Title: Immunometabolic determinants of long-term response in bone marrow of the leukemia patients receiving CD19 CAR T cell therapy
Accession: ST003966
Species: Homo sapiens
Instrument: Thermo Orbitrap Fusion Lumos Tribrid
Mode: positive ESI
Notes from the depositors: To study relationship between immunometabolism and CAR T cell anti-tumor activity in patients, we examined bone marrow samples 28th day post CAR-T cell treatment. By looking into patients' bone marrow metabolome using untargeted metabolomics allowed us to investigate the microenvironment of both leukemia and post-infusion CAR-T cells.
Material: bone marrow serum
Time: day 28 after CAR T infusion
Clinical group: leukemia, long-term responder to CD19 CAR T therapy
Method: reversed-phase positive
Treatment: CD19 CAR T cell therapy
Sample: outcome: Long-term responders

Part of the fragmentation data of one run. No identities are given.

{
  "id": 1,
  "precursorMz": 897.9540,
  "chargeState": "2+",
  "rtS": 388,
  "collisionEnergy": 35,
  "ions": [[897.9532, 100], [844.4187, 15], [951.4872, 15], [733.3920, 12], [182.0807, 9], [440.1772, 7], [933.4773, 7], [747.3656, 6], [923.4932, 6], [178.2892, 6], [807.4191, 6], [733.8943, 5], [136.0752, 5], [437.2495, 5], [783.3966, 5], [721.8818, 5], [360.2130, 4], [952.4834, 4], [768.9111, 4], [1465.7745, 4], [1327.7391, 4], [259.0911, 4], [1012.5090, 3], [905.4845, 3], [231.0964, 3], [259.1044, 3], [1168.6151, 3], [239.1024, 3], [202.0813, 3], [693.4033, 3], [524.7731, 3], [719.4278, 3], [438.2539, 3], [1355.7377, 3], [650.3173, 3], [353.1455, 3]]
}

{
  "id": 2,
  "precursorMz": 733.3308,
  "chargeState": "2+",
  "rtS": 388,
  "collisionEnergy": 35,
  "ions": [[733.3300, 100], [645.3301, 36], [445.2509, 25], [758.4139, 24], [574.2931, 17], [905.4821, 17], [120.0803, 15], [1077.5293, 15], [187.0709, 12], [242.0766, 11], [724.3237, 10], [185.0553, 10], [175.1185, 9], [646.3325, 8], [389.1297, 8], [1078.5319, 7], [632.3011, 7], [759.4157, 6], [821.3303, 6], [906.4841, 6], [1020.5052, 5], [632.8011, 5], [724.8246, 5], [561.1772, 5], [175.0709, 5], [708.2469, 4], [159.0760, 4], [203.0657, 4], [543.1674, 4], [244.0923, 4], [575.2957, 4], [243.1452, 3], [715.8082, 3], [892.3643, 3], [157.0601, 3], [158.0919, 3]]
}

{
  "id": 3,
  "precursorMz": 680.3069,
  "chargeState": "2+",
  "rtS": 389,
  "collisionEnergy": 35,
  "ions": [[245.0766, 100], [316.1136, 66], [217.0816, 61], [826.3923, 45], [387.1505, 38], [973.4597, 36], [120.0805, 36], [680.3089, 19], [392.2134, 17], [974.4628, 16], [827.3949, 15], [534.2186, 15], [204.1339, 14], [181.0605, 13], [305.1819, 12], [1044.4968, 12], [199.0710, 11], [564.2979, 11], [463.2505, 8], [246.0798, 7], [267.1489, 7], [1115.5349, 7], [317.1168, 6], [263.1023, 6], [558.2718, 6], [129.1020, 6], [346.1392, 5], [298.1034, 5], [270.1078, 5], [1045.4972, 5], [191.1176, 5], [147.1125, 5], [671.2994, 5], [388.1535, 4], [506.2238, 4], [300.1190, 4]]
}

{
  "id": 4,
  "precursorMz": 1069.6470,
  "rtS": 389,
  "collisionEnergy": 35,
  "ions": [[1069.6445, 100], [1067.3564, 7], [216.0972, 6], [1067.6434, 6], [1067.2113, 5], [1067.0707, 5], [1067.5000, 5], [684.4025, 4], [159.0911, 4], [118.8799, 4], [129.1017, 3], [118.8958, 3], [1063.9263, 3], [118.8641, 3], [118.8481, 3], [1063.5009, 2], [118.9117, 2], [1067.9323, 2], [1059.4827, 2], [1067.7849, 2]]
}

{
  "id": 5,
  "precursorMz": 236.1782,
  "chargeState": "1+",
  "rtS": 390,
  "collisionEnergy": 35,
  "ions": [[86.0961, 100], [87.0995, 49], [58.0649, 5], [59.0683, 1]]
}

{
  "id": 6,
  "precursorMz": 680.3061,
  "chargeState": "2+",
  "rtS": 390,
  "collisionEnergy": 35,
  "ions": [[245.0766, 100], [217.0816, 69], [316.1139, 64], [827.3983, 41], [120.0804, 41], [387.1510, 37], [974.4661, 33], [826.3942, 23], [246.0800, 22], [204.1340, 19], [317.1174, 18], [388.1538, 15], [218.0850, 15], [305.1819, 14], [392.2137, 14], [975.4670, 13], [181.0607, 13], [199.0710, 12], [1045.5034, 11], [828.4002, 11], [534.2212, 11], [973.4634, 11], [1116.5452, 9], [565.3018, 8], [463.2517, 8], [263.1025, 7], [564.3000, 7], [270.1086, 7], [121.0837, 7], [535.2236, 7], [393.2181, 7], [369.1404, 6], [267.1490, 6], [191.1179, 6], [178.2898, 6], [147.1124, 6]]
}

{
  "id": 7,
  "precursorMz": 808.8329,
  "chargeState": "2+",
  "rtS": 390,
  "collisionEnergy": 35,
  "ions": [[808.8321, 100], [645.3309, 18], [759.8439, 17], [445.2516, 12], [1077.5302, 12], [758.4146, 11], [905.4822, 11], [574.2939, 9], [256.0927, 6], [175.1189, 5], [760.3452, 5], [799.8269, 4], [120.0806, 4], [1020.5093, 3], [313.1143, 3], [428.1410, 3], [442.1567, 3], [874.3563, 3], [238.0823, 3], [761.2725, 3], [540.1337, 3], [1078.5327, 2], [242.0771, 2], [371.1195, 2], [187.0713, 2], [712.1814, 2], [666.8127, 2], [906.4853, 2], [614.2050, 2], [354.0695, 2], [388.2300, 2], [646.3340, 2], [414.1620, 2], [158.0922, 2], [750.8393, 1], [243.1452, 1]]
}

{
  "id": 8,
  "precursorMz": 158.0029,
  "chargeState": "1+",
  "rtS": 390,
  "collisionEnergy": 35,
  "ions": [[78.9967, 100], [97.0072, 93], [106.9916, 47], [60.9862, 23], [125.0021, 21], [75.9350, 8], [63.0018, 4], [95.0852, 4], [80.9447, 4], [70.0649, 3], [116.9658, 3], [56.9646, 3], [93.9457, 3], [55.9342, 2], [58.0649, 2], [102.0128, 2], [116.9617, 2], [120.0232, 2], [74.9373, 2], [57.0697, 2], [43.0177, 2], [136.1392, 1], [154.9962, 1], [41.0385, 1], [98.9552, 1], [69.0719, 1], [43.9219, 1]]
}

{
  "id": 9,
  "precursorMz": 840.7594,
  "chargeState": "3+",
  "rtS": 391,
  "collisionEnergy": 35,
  "ions": [[840.7601, 100], [1048.5049, 89], [779.7210, 85], [997.9819, 78], [313.1874, 77], [157.1335, 74], [1105.0471, 74], [1048.0039, 72], [997.4804, 70], [779.3866, 64], [858.9269, 58], [1104.5454, 57], [1073.5651, 49], [859.4288, 48], [835.0905, 46], [915.9488, 46], [780.0549, 43], [916.4499, 43], [1105.5479, 38], [1049.0061, 37], [835.4240, 35], [129.1022, 32], [998.4822, 32], [136.0757, 32], [185.1286, 31], [773.7167, 29], [527.3193, 28], [834.7578, 26], [1169.0760, 25], [212.1030, 24], [426.2719, 23], [1074.5675, 22], [237.1236, 19], [242.1502, 18], [213.0871, 18], [1168.5745, 18]]
}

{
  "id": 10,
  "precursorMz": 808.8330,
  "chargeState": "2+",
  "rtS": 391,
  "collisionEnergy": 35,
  "ions": [[760.3444, 100], [645.3304, 86], [646.3329, 82], [445.2510, 81], [1078.5327, 74], [906.4851, 62], [574.2931, 59], [760.8460, 51], [759.4169, 49], [256.0921, 49], [175.1185, 42], [810.3350, 42], [446.2531, 40], [758.4139, 35], [905.4808, 32], [575.2963, 32], [810.4326, 28], [313.1139, 27], [238.0814, 24], [120.0803, 24], [1077.5292, 23], [428.1400, 20], [442.1553, 19], [1079.5360, 19], [1021.5099, 17], [187.0710, 17], [800.8307, 17], [907.4862, 17], [875.3586, 16], [242.0768, 15], [127.0497, 13], [371.1188, 13], [141.0653, 13], [800.3260, 13], [354.0690, 13], [761.3447, 13]]
}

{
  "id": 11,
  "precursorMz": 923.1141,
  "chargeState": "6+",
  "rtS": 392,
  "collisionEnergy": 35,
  "ions": [[923.1136, 100], [1054.2372, 60], [1054.4875, 56], [971.2556, 55], [1054.7375, 51], [971.4568, 48], [971.0561, 45], [1054.9877, 43], [216.0974, 41], [971.6562, 37], [954.1888, 34], [954.4397, 31], [920.7780, 30], [129.1017, 28], [954.6895, 28], [684.4022, 26], [1036.4772, 26], [1036.7280, 23], [953.9382, 22], [1053.9866, 21], [1008.2070, 21], [1036.9799, 21], [1213.5669, 18], [159.0912, 18], [1008.4595, 18], [1055.2396, 18], [1213.8170, 18], [920.9464, 18], [954.9397, 17], [920.6094, 17], [971.8568, 17], [1008.7081, 16], [1214.3175, 16], [1214.0662, 14], [638.3283, 13], [1086.2621, 13]]
}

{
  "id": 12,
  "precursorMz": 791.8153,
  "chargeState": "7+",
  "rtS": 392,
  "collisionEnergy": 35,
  "ions": [[791.8144, 100], [971.4573, 26], [971.2570, 24], [971.0570, 18], [971.6578, 17], [274.0921, 14], [952.0474, 12], [789.2419, 10], [855.4323, 9], [951.8466, 9], [855.6825, 9], [809.7164, 9], [804.6619, 9], [216.0978, 8], [951.6471, 8], [789.3848, 8], [887.7668, 8], [971.8586, 7], [809.5486, 7], [855.9332, 7], [921.6798, 7], [684.4040, 6], [952.2478, 6], [804.9126, 6], [954.4413, 6], [809.3819, 6], [921.4301, 6], [954.1888, 6], [204.0865, 6], [809.8832, 5], [789.0991, 5], [970.8581, 5], [805.1631, 5], [1072.5469, 5], [887.6003, 5], [129.1021, 5]]
}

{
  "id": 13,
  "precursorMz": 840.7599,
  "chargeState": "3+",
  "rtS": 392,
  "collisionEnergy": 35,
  "ions": [[1048.5043, 100], [1105.0476, 90], [997.9814, 88], [157.1330, 80], [313.1866, 76], [780.0537, 74], [1049.0054, 73], [779.7207, 68], [916.4484, 61], [859.4280, 59], [998.4825, 58], [1105.5482, 54], [835.4224, 50], [835.0904, 42], [780.3875, 42], [773.7173, 40], [835.7563, 34], [1106.0499, 33], [1073.5642, 32], [1074.5657, 31], [1169.0764, 31], [136.0752, 30], [1049.5066, 30], [129.1017, 29], [916.9497, 28], [859.9291, 27], [212.1023, 26], [426.2710, 25], [185.1281, 24], [858.9267, 22], [213.0863, 22], [997.4796, 22], [527.3187, 21], [998.9835, 21], [1048.0046, 20], [242.1494, 20]]
}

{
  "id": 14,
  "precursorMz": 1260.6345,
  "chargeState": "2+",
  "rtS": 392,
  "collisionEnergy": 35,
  "ions": [[1260.6355, 100], [313.1866, 10], [1073.5652, 6], [157.1331, 6], [212.1024, 5], [242.1493, 4], [140.1247, 4], [1074.5685, 4], [325.1867, 4], [129.1018, 3], [136.0753, 3], [140.0690, 3], [140.1804, 3], [343.1423, 3], [185.1280, 3], [342.1293, 2], [644.2880, 2], [213.0863, 2], [503.3184, 2], [225.1229, 2], [1262.1382, 2], [361.2442, 2], [197.1280, 2], [509.3085, 2], [147.1123, 2], [237.1231, 2], [672.3707, 2], [140.1316, 2], [1716.8325, 2], [214.1540, 2], [527.3189, 2], [426.2707, 1], [314.1891, 1], [178.2867, 1], [618.3470, 1], [456.2266, 1]]
}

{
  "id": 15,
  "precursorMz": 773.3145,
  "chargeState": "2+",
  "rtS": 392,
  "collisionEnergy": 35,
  "ions": [[773.3137, 100], [724.3256, 97], [645.3309, 48], [724.8270, 41], [445.2516, 30], [758.4147, 27], [905.4821, 23], [574.2938, 23], [1077.5304, 21], [242.0772, 16], [371.1194, 12], [175.1189, 12], [803.3196, 11], [543.1678, 9], [214.0820, 8], [690.2358, 8], [646.3337, 8], [127.0500, 8], [120.0806, 8], [428.1408, 7], [525.1572, 7], [1078.5320, 7], [906.4858, 6], [1020.5089, 6], [343.1246, 6], [764.3088, 6], [874.3571, 6], [759.4175, 5], [155.0450, 5], [185.0557, 5], [715.3200, 5], [284.0874, 5], [388.2301, 4], [672.2251, 4], [325.1143, 4], [497.1624, 4]]
}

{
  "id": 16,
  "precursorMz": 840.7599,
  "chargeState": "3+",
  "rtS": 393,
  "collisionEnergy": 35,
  "ions": [[149.6125, 100], [780.3853, 80], [149.6224, 79], [1049.5054, 76], [149.6020, 67], [1106.0490, 49], [998.9828, 46], [157.1331, 45], [149.6323, 41], [178.2890, 34], [313.1859, 31], [836.0853, 31], [860.4288, 30], [149.5935, 30], [1049.0066, 29], [916.9469, 28], [149.6411, 26], [136.0753, 26], [842.4323, 23], [780.7186, 23], [859.9271, 22], [1170.0730, 21], [129.1020, 20], [1050.0061, 20], [835.7581, 20], [859.4277, 20], [774.3896, 20], [295.4302, 20], [185.1280, 19], [149.5757, 19], [149.5839, 17], [149.6591, 17], [620.0326, 16], [370.0086, 16], [1974.7755, 16], [217.2575, 16]]
}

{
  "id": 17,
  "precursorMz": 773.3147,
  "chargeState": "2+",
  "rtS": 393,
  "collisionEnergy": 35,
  "ions": [[724.8265, 100], [725.3277, 52], [645.3301, 33], [445.2509, 27], [646.3327, 27], [906.4849, 23], [759.4168, 19], [758.4145, 18], [242.0767, 17], [1078.5321, 17], [574.2933, 17], [175.1185, 15], [575.2957, 12], [446.2536, 12], [371.1191, 11], [127.0497, 10], [804.3218, 10], [214.0817, 10], [774.8172, 10], [725.8276, 10], [120.0803, 10], [905.4819, 10], [178.2883, 8], [155.0447, 8], [428.1407, 7], [284.0870, 7], [543.1671, 7], [525.1566, 7], [715.8213, 7], [1077.5264, 6], [1079.5349, 6], [185.0553, 6], [1021.5132, 6], [907.4874, 6], [760.4193, 6], [691.2375, 6]]
}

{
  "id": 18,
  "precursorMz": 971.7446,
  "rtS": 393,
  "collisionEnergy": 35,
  "ions": [[971.7442, 100], [216.0974, 14], [173.0916, 11], [116.0702, 11], [969.3144, 9], [684.4023, 9], [159.0912, 8], [328.7076, 6], [129.1018, 6], [965.4662, 6], [178.2906, 5], [969.0290, 5], [329.1816, 5], [969.6031, 5], [969.4491, 4], [391.2310, 4], [260.1237, 4], [969.8915, 4], [969.7408, 4], [181.0604, 4]]
}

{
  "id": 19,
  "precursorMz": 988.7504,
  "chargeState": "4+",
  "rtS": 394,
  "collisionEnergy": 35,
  "ions": [[988.7483, 100], [882.0754, 14], [882.4089, 11], [881.7417, 8], [1194.6807, 7], [882.7435, 6], [1195.6841, 5], [920.1045, 3], [1140.2389, 3], [178.2899, 3], [274.0914, 3], [897.5124, 3], [919.7701, 3], [919.4361, 2], [843.4003, 2], [527.3286, 2], [844.0676, 2], [1072.5457, 2], [1139.9026, 2], [751.3774, 2], [768.4725, 2], [272.1711, 2], [109.8598, 2], [655.3870, 2], [109.8320, 2], [876.4059, 2], [1194.2540, 2], [109.8877, 2], [751.8784, 2], [1061.8379, 2], [1097.6294, 2], [843.7321, 2], [805.3915, 2], [883.0764, 2], [1140.9038, 2], [996.5818, 2]]
}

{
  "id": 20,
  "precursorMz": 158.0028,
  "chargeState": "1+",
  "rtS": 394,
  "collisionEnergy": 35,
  "ions": [[78.9968, 100], [97.0073, 77], [106.9916, 46], [125.0022, 21], [60.9862, 20], [75.9351, 8], [95.0852, 4], [80.9448, 4], [63.0020, 4], [70.0649, 4], [56.9647, 3], [43.0177, 3], [93.9458, 3], [67.0541, 3], [116.9658, 3], [74.9373, 3], [116.9614, 2], [55.9342, 2], [57.0697, 2], [81.0697, 2], [122.0448, 2], [102.0130, 2]]
}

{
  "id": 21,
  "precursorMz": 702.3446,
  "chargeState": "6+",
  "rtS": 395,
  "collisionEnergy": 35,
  "ions": [[702.3448, 100], [221.1286, 44], [793.3893, 33], [793.1893, 31], [792.9889, 30], [232.1405, 19], [793.5892, 15], [792.7875, 13], [120.0806, 13], [249.1233, 10], [908.9556, 10], [908.4548, 9], [129.1021, 8], [955.2206, 8], [954.9711, 7], [955.4718, 7], [136.0755, 7], [908.7047, 6], [890.9467, 6], [347.1674, 6], [460.2517, 6], [699.5096, 6], [222.1318, 6], [178.2859, 5], [187.0713, 5], [909.2066, 5], [890.6961, 5], [699.6781, 4], [1077.0386, 4], [1077.5399, 4], [699.3431, 4], [699.8443, 4], [764.5797, 4], [908.2031, 4], [793.7901, 4], [862.1899, 4]]
}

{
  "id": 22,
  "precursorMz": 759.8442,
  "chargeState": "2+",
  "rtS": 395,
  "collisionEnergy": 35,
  "ions": [[645.3308, 100], [445.2514, 58], [574.2937, 45], [238.0819, 44], [905.4824, 43], [295.1036, 43], [1077.5311, 41], [187.0709, 33], [614.2048, 27], [442.1565, 26], [175.1186, 21], [874.3574, 21], [313.1141, 17], [646.3336, 16], [596.1943, 16], [120.0803, 15], [750.8390, 15], [632.3013, 15], [424.1459, 15], [1078.5333, 15], [169.0602, 14], [256.0923, 13], [178.2867, 13], [1020.5102, 13], [945.3934, 12], [359.1190, 10], [906.4861, 10], [388.2298, 10], [244.0923, 10], [499.1782, 9], [170.0444, 8], [751.3408, 8], [274.1025, 8], [575.2977, 7], [331.2086, 7], [743.2629, 7]]
}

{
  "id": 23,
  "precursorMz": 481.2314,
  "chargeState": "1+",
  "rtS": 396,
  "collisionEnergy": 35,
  "ions": [[362.1731, 100], [163.1317, 24], [126.0120, 17], [377.1837, 15], [316.1677, 13], [181.0543, 10], [209.0491, 10], [463.2206, 10], [194.0018, 9], [255.0546, 8], [156.0226, 8], [319.1311, 7], [183.0336, 5], [273.1255, 5], [212.0125, 5], [291.1361, 4], [360.1574, 4], [154.0433, 4], [313.0602, 4], [237.0441, 4], [206.0495, 4], [211.0646, 3], [207.0335, 3], [285.0652, 3], [199.0282, 3], [142.0069, 3], [314.1522, 3], [210.0563, 2], [209.1372, 2], [103.0471, 2], [301.1209, 2], [288.1730, 2], [224.0603, 2], [126.1364, 2], [334.1782, 2], [331.1787, 2]]
}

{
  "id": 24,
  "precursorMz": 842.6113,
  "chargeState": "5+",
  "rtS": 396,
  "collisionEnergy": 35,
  "ions": [[842.6121, 100], [991.2354, 28], [990.9846, 25], [221.1286, 24], [991.4847, 11], [990.7336, 11], [232.1405, 11], [120.0806, 7], [249.1233, 6], [1077.0394, 5], [129.1021, 5], [854.9467, 4], [976.7281, 4], [976.9802, 4], [954.9711, 4], [1077.5435, 3], [908.4566, 3], [839.2103, 3], [976.4794, 3], [986.7298, 3], [955.2227, 2], [955.4703, 2], [1141.5917, 2], [176.1070, 2], [986.4813, 2], [855.4468, 2], [991.7384, 2], [1211.2695, 2], [187.0716, 2], [1148.9159, 2], [1141.0895, 2], [222.1320, 2], [839.0105, 2], [986.2275, 2], [1187.5964, 2], [991.9866, 2]]
}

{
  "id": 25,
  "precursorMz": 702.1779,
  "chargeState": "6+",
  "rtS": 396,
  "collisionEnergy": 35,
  "ions": [[221.1280, 100], [793.1883, 97], [792.9873, 81], [232.1398, 48], [793.3875, 43], [793.5892, 41], [955.2203, 33], [120.0803, 32], [249.1226, 28], [699.5082, 28], [908.4531, 26], [908.7030, 25], [129.1017, 22], [793.7877, 22], [702.1760, 19], [222.1312, 17], [136.0751, 15], [460.2509, 14], [187.0704, 14], [890.9441, 14], [891.4442, 14], [347.1667, 13], [699.3387, 13], [954.9693, 13], [890.6902, 13], [908.9576, 12], [909.2037, 12], [861.9369, 11], [955.4663, 10], [1077.5343, 10], [176.1069, 10], [796.3817, 9], [1078.0397, 9], [141.0654, 8], [117.0655, 8], [699.8430, 8]]
}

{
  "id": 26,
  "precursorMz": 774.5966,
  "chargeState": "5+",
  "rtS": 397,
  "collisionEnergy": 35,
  "ions": [[774.5964, 100], [796.8948, 9], [796.6437, 9], [849.7482, 8], [216.0974, 8], [849.4154, 8], [716.0170, 7], [849.0815, 7], [716.3521, 6], [825.7371, 6], [797.1448, 6], [129.1017, 6], [1062.1895, 6], [715.6841, 5], [826.0706, 5], [850.0822, 5], [684.4030, 4], [1061.8561, 4], [1062.5239, 4], [159.0912, 3], [825.4050, 3], [797.3945, 3], [796.3929, 3], [716.6842, 3], [843.4281, 2], [788.0422, 2], [175.1186, 2], [850.4150, 2], [240.1336, 2], [892.4484, 2], [892.1113, 2], [788.3741, 2], [826.4052, 2], [329.1817, 2], [1061.5217, 2], [954.1390, 2]]
}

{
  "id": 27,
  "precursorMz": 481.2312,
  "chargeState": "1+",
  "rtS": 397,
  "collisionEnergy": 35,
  "ions": [[363.1759, 100], [283.0858, 39], [362.1730, 29], [163.1314, 18], [126.0117, 13], [464.2240, 12], [378.1864, 10], [317.1701, 9], [255.0542, 8], [164.1348, 8], [209.0486, 7], [319.1310, 6], [194.0017, 5], [181.0541, 5], [156.0222, 4], [256.0574, 4], [314.0630, 4], [320.1346, 4], [99.0550, 4], [126.1362, 4], [361.1598, 3], [212.0119, 3], [316.1663, 3], [237.0435, 3], [182.0573, 3], [183.0330, 3], [195.0058, 3], [210.0532, 3], [213.0153, 3], [292.1373, 3], [291.1346, 3], [127.0153, 2], [206.0494, 2], [439.1914, 2], [207.0332, 2], [177.1723, 2]]
}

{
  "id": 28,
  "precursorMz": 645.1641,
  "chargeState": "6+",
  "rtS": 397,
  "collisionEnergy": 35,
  "ions": [[796.6433, 100], [796.8941, 99], [797.1431, 91], [772.3797, 67], [434.2030, 65], [637.7166, 62], [637.9175, 57], [731.1772, 57], [216.0976, 53], [796.3931, 53], [731.5770, 53], [772.6302, 51], [637.5163, 50], [797.3934, 49], [672.3366, 42], [731.3773, 40], [772.8804, 40], [849.7471, 38], [716.0170, 35], [849.4139, 35], [684.4025, 33], [129.1020, 33], [672.6691, 32], [716.3504, 31], [645.1644, 30], [642.8266, 29], [638.1172, 27], [672.0016, 27], [715.6833, 26], [716.6830, 24], [328.7080, 22], [637.3161, 22], [772.1296, 22], [773.1300, 21], [149.6166, 21], [149.6064, 18]]
}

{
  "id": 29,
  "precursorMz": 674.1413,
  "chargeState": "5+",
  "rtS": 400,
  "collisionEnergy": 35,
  "ions": [[757.8614, 100], [758.3629, 92], [895.4293, 83], [216.0971, 74], [674.1384, 71], [671.8243, 68], [684.4022, 63], [895.7628, 58], [505.5768, 56], [672.0751, 51], [896.0965, 51], [672.3253, 51], [788.9009, 51], [861.9639, 47], [863.4136, 46], [863.0783, 44], [671.5723, 43], [789.4016, 42], [789.1506, 41], [505.9105, 41], [758.8637, 41], [129.1017, 41], [506.2444, 35], [895.0957, 33], [823.3811, 30], [861.4624, 29], [709.3345, 27], [927.4843, 27], [788.6510, 27], [823.8832, 27], [926.9818, 24], [672.5748, 22], [328.7075, 22], [685.4047, 21], [863.7456, 21], [759.3622, 21]]
}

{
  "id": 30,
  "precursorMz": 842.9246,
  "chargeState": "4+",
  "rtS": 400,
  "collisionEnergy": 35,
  "ions": [[842.9236, 100], [129.1017, 8], [216.0972, 8], [895.4310, 8], [1023.4796, 8], [1023.9813, 6], [159.0911, 6], [1024.4824, 6], [895.0953, 6], [684.4022, 6], [823.8832, 6], [823.3823, 5], [895.7643, 5], [824.3845, 4], [178.2911, 4], [987.9605, 4], [988.4581, 4], [896.0988, 3], [1088.0293, 3], [638.3306, 3], [1342.6478, 3], [838.6723, 2], [329.1814, 2], [240.1334, 2], [1087.5293, 2], [239.1500, 2], [1024.9833, 2], [344.1550, 2], [988.9593, 2], [931.4212, 2], [838.9219, 2], [298.1546, 2], [1014.9715, 2], [242.1490, 2], [815.8731, 2], [227.1019, 2]]
}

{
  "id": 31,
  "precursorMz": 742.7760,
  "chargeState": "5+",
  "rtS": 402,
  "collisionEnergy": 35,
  "ions": [[870.6832, 100], [898.9537, 84], [870.4326, 83], [898.7032, 82], [870.9335, 68], [899.2044, 54], [899.4547, 53], [871.1837, 49], [870.1821, 40], [120.0654, 35], [898.4531, 29], [216.0978, 24], [899.7051, 23], [871.4333, 18], [129.1021, 14], [684.4034, 13], [932.4419, 12], [739.5743, 12], [1079.4991, 11], [871.6845, 10], [696.7487, 10], [739.3740, 9], [739.7754, 8], [932.7756, 8], [899.9561, 8], [739.9756, 8], [159.0916, 7], [696.5485, 7], [1078.9990, 7], [879.3994, 7], [933.1088, 7], [178.2877, 6], [638.3293, 6], [878.9006, 6], [838.1732, 6], [329.1821, 6]]
}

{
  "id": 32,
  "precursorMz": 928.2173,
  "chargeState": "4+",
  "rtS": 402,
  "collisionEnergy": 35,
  "ions": [[928.2194, 100], [216.0977, 70], [1010.1592, 70], [1009.8239, 61], [995.4719, 48], [1195.5708, 48], [129.1020, 43], [1010.4921, 41], [1196.0702, 40], [929.7202, 38], [995.9738, 37], [684.4042, 33], [1010.8245, 32], [159.0915, 30], [994.9722, 29], [1103.5110, 28], [1160.0505, 27], [1196.5717, 27], [1160.5532, 25], [1104.0104, 23], [1195.0692, 22], [1009.4897, 21], [181.0606, 18], [638.3297, 17], [1159.5515, 16], [324.1554, 16], [996.4734, 15], [1161.0525, 15], [929.9514, 14], [685.4077, 14], [329.1818, 14], [240.1341, 14], [298.1552, 13], [239.1501, 13], [1103.0079, 12], [1197.0719, 12]]
}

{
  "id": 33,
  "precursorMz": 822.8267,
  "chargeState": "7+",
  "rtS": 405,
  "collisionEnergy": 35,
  "ions": [[822.8263, 100], [820.1109, 10], [232.1401, 10], [820.2520, 9], [120.0803, 9], [945.6641, 9], [945.8661, 9], [136.0751, 9], [945.4629, 8], [820.3967, 8], [995.0882, 7], [145.0967, 6], [173.0915, 6], [995.2873, 6], [820.5417, 6], [946.0663, 5], [995.4852, 5], [995.8903, 5], [819.9683, 4], [1017.4940, 4], [916.4469, 4], [931.1088, 4], [974.8773, 4], [975.2772, 4], [991.6806, 4], [1077.0397, 4], [820.6808, 3], [855.4461, 3], [975.4789, 3], [1077.5405, 3], [129.1018, 3], [798.0983, 3], [946.2695, 3], [878.2612, 3], [178.2887, 3], [995.6909, 3]]
}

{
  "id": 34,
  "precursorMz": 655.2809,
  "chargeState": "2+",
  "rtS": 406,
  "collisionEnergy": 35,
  "ions": [[175.1073, 100], [489.2292, 74], [118.0858, 73], [129.1018, 62], [289.1507, 61], [418.1922, 45], [602.3135, 44], [120.0804, 40], [821.3291, 34], [271.1397, 30], [708.2462, 29], [242.0767, 27], [102.0547, 24], [232.1281, 24], [561.1771, 24], [803.3205, 23], [172.0711, 23], [178.2903, 23], [185.0554, 21], [490.2334, 19], [175.0708, 19], [187.0711, 18], [127.0497, 18], [892.3708, 17], [476.1230, 16], [243.1452, 16], [372.1506, 16], [255.1090, 16], [115.0498, 16], [543.1686, 15], [446.1490, 15], [893.3704, 15], [690.2335, 15], [428.1412, 15], [389.1275, 14], [471.2190, 14]]
}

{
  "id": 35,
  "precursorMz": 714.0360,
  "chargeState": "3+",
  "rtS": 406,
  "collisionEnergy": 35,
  "ions": [[883.9698, 100], [883.4684, 86], [375.1697, 81], [226.1188, 51], [708.3657, 46], [996.5247, 42], [1169.5640, 34], [358.1432, 34], [580.3460, 34], [884.4708, 33], [150.0582, 30], [996.0235, 30], [874.9604, 27], [597.3718, 27], [708.6977, 26], [708.0325, 24], [129.1021, 23], [115.0864, 21], [1170.5664, 20], [664.6870, 19], [997.0257, 19], [714.0350, 16], [875.4594, 16], [818.4496, 15], [817.9479, 14], [214.1549, 14], [658.6831, 14], [874.4630, 14], [260.1061, 13], [664.3532, 13], [197.1283, 13], [178.2880, 13], [627.6752, 12], [240.1343, 12], [1038.5234, 12], [709.9108, 12]]
}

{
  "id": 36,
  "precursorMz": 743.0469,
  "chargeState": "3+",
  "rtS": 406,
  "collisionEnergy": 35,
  "ions": [[927.4857, 100], [926.9841, 72], [375.1696, 64], [927.9866, 56], [684.4037, 48], [216.0978, 48], [226.1188, 40], [1040.0405, 38], [1039.5374, 29], [358.1432, 28], [1040.5410, 25], [150.0582, 23], [1169.5635, 20], [685.4066, 19], [115.0864, 17], [1170.5669, 16], [861.9655, 15], [928.4870, 15], [329.1820, 14], [129.1021, 13], [376.1726, 13], [693.6971, 13], [861.4639, 12], [260.1063, 11], [753.4273, 11], [743.0465, 9], [753.9274, 9], [242.1500, 9], [638.3296, 9], [694.0314, 8], [1041.0424, 8], [862.4661, 8], [457.2406, 8], [693.3623, 8], [324.1554, 8], [1038.5250, 8]]
}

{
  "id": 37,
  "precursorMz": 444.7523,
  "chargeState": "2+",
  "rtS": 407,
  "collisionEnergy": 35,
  "ions": [[200.1391, 100], [86.0962, 65], [661.3715, 49], [175.1188, 24], [155.1176, 24], [88.0390, 23], [228.1344, 23], [530.3304, 18], [261.0904, 18], [401.2878, 14], [662.3729, 13], [183.1127, 13], [141.1022, 12], [201.1426, 9], [271.1760, 8], [233.0955, 8], [215.1385, 7], [104.0526, 7], [178.2860, 6], [87.0549, 6], [436.2404, 6], [156.1128, 5], [374.1736, 5], [158.0919, 5], [531.3317, 5], [359.1749, 4], [392.7216, 4], [346.3863, 4], [103.0386, 4], [98.0234, 4], [217.1370, 4], [114.5968, 4], [92.6802, 4], [196.5078, 3], [185.9329, 3], [136.9595, 3]]
}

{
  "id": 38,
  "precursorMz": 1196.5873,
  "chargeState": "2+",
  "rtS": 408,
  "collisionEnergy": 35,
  "ions": [[1196.5864, 100], [1081.0177, 29], [313.1872, 29], [1080.5161, 26], [1131.5415, 22], [1131.0403, 21], [1188.0812, 20], [157.1334, 18], [212.1028, 16], [1081.5181, 15], [1188.5814, 15], [1187.5808, 13], [1132.0420, 12], [945.4697, 12], [242.1500, 12], [804.4245, 11], [325.1870, 11], [343.1432, 11], [672.3712, 10], [1045.4988, 10], [185.1284, 9], [213.0869, 9], [1588.7465, 9], [136.0755, 8], [527.3188, 8], [644.2885, 8], [1122.5347, 7], [426.2712, 7], [1044.9969, 7], [1589.7491, 7], [342.1293, 7], [129.1021, 6], [214.1549, 6], [197.1283, 6], [225.1235, 5], [237.1234, 5]]
}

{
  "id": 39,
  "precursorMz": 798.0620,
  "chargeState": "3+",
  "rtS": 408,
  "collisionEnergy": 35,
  "ions": [[233.1496, 100], [313.1871, 68], [157.1333, 51], [1081.0170, 48], [792.3917, 35], [1080.5155, 34], [185.1284, 27], [974.9501, 25], [721.0146, 25], [527.3188, 25], [132.1018, 24], [697.3355, 24], [212.1027, 22], [136.0755, 22], [786.3856, 20], [426.2711, 20], [975.4521, 20], [924.4263, 20], [1045.4994, 19], [924.9273, 19], [731.0191, 19], [242.1499, 18], [792.7260, 18], [697.0024, 18], [754.6976, 18], [792.0571, 17], [1081.5179, 17], [1009.9810, 16], [237.1235, 16], [213.0867, 15], [343.1432, 15], [215.1388, 15], [1031.9934, 15], [1009.4787, 15], [1031.4917, 14], [1072.0107, 14]]
}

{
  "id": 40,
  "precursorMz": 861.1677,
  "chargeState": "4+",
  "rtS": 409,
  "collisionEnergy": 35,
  "ions": [[841.6786, 100], [841.4284, 71], [841.9293, 59], [841.1781, 55], [842.1796, 14], [760.3976, 8], [870.9920, 7], [871.4902, 7], [811.3632, 5], [811.8643, 4], [244.1646, 4], [699.2643, 4], [136.0749, 3], [120.0800, 3], [761.3999, 3], [630.2983, 3], [871.9951, 3], [226.1178, 3], [177.1014, 2], [812.3646, 2], [923.4600, 2], [129.1014, 2], [842.4298, 2], [821.4570, 2], [758.3949, 2], [380.7018, 2], [535.2858, 2], [1038.4878, 2], [872.4876, 2], [868.4387, 2], [814.0836, 2], [213.0860, 2], [821.9606, 2], [812.9558, 2], [455.1950, 2], [813.7506, 2]]
}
